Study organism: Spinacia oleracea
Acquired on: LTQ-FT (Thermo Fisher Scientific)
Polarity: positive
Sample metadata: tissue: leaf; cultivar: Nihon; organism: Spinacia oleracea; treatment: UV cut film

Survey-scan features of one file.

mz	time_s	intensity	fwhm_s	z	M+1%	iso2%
713.173	1871	1.7e5	9	1	37	8
235.181	1875	1.5e5	39	1	15	-
793.388	1875	4.3e4	9	1	44	-
992.957	1878	2.7e5	17	1	13	-
992.556	1878	7.0e4	14	-	-	-
1240.947	1878	3.4e4	15	2	80	-
993.157	1880	2.4e5	17	1	6	-
993.358	1880	1.7e5	17	1	4	-
992.757	1880	1.7e5	17	1	35	-
993.558	1880	1.1e5	17	1	5	-
1241.197	1881	3.5e4	17	1	17	-
610.285	1888	1.3e5	1159	-	-	-
683.162	1892	6.7e4	9	1	36	-
731.294	1906	3.4e4	9	1	26	-
828.425	1908	3.5e4	9	1	36	-
235.181	1917	1.5e5	12	-	-	-
1003.825	1931	7.8e4	15	-	-	-
1004.325	1933	1.9e5	19	1	14	-
803.662	1933	4.2e4	19	-	-	-
1004.075	1935	1.8e5	17	2	88	-
1004.827	1935	9.9e4	21	-	-	-
803.461	1935	3.5e4	21	1	27	-
235.181	1937	1.5e5	19	1	16	-
803.862	1937	3.5e4	19	-	-	-
667.131	1947	5.1e4	9	1	31	-
522.356	1961	5.0e4	65	1	29	-
697.141	1968	2.4e5	8	1	36	7
235.181	1973	1.4e5	11	-	-	-
649.344	1984	2.5e5	9	1	35	6
666.371	1984	9.3e4	9	1	37	7
631.334	1984	5.6e4	9	1	32	-
235.181	1986	1.5e5	11	1	18	-
316.285	1986	5.0e4	7	-	-	-
811.920	2009	4.1e4	557	-	-	-
235.181	2011	1.4e5	11	-	-	-
649.344	2020	4.7e5	9	1	30	6
666.371	2022	1.5e5	9	1	33	7
711.157	2031	4.4e4	11	1	37	-
541.282	2039	3.2e4	57	-	-	-
235.181	2050	1.4e5	22	1	18	-
681.146	2053	7.7e4	9	1	34	-
361.092	2053	3.4e4	11	1	19	-
1277.425	2062	3.9e4	13	-	-	-
1276.924	2064	5.7e4	11	1	30	-
235.181	2075	1.2e5	13	-	-	-
825.392	2081	3.8e4	27	1	45	13
839.430	2083	7.3e4	9	1	39	8
336.290	2099	5.0e4	9	1	25	-
235.181	2130	1.4e5	13	-	-	-
395.243	2148	6.2e4	9	1	21	-
592.334	2148	3.7e4	11	1	30	-
322.274	2152	3.8e4	7	-	-	-
1092.320	2165	1.6e5	12	2	66	-
1092.070	2165	1.4e5	12	2	99	-
1091.820	2165	5.4e4	12	-	-	-
1455.423	2165	4.4e4	12	3	317	-
235.181	2176	1.7e5	39	-	-	-
677.375	2178	1.7e6	10	1	29	6
694.402	2178	2.8e5	12	1	36	10
659.366	2178	2.2e5	12	1	35	9
1353.748	2178	9.5e4	10	1	78	30
497.312	2178	9.4e4	10	1	24	-
515.323	2178	9.0e4	10	1	27	-
1119.730	2178	5.6e4	52	-	-	-
338.687	2178	5.2e4	10	2	22	-
1370.775	2178	4.9e4	10	1	74	30
1285.653	2178	4.8e4	12	1	62	23
353.269	2178	4.1e4	12	1	18	-
1335.737	2180	3.4e4	10	1	59	-
809.397	2185	1.1e5	28	-	-	-
823.377	2187	8.9e4	28	1	47	12
1232.361	2189	1.0e5	13	3	243	-
762.213	2199	3.9e4	11	1	41	104
235.181	2212	1.3e5	9	-	-	-
487.291	2213	5.4e4	9	1	24	-
469.280	2213	4.9e4	9	1	33	-
235.181	2215	1.4e5	36	-	-	-
677.375	2219	2.1e6	13	1	34	6
694.402	2219	3.6e5	13	1	37	7
515.322	2219	2.5e5	11	1	27	-
353.269	2219	8.1e4	9	1	19	-
338.687	2219	6.0e4	11	2	29	-
614.283	2219	4.5e4	13	-	-	-
691.066	2219	4.5e4	14	-	-	-
789.789	2219	3.6e4	17	-	-	-
552.855	2219	3.4e4	7	-	-	-
736.413	2219	3.3e4	11	1	36	-
1353.747	2221	3.0e5	9	1	74	33
659.365	2221	1.3e5	11	1	36	6
677.356	2221	8.8e4	13	1	36	6
1370.773	2221	7.3e4	13	1	75	35
1285.651	2221	5.1e4	14	1	84	36
614.289	2221	3.8e4	9	-	-	-
253.086	2222	2.1e6	10	1	14	1
505.165	2222	2.1e5	9	1	29	-
929.455	2222	8.8e4	9	1	53	19
691.077	2222	4.2e4	22	-	-	-
614.298	2222	4.0e4	10	-	-	-
789.804	2222	3.5e4	18	-	-	-
552.869	2222	3.4e4	12	-	-	-
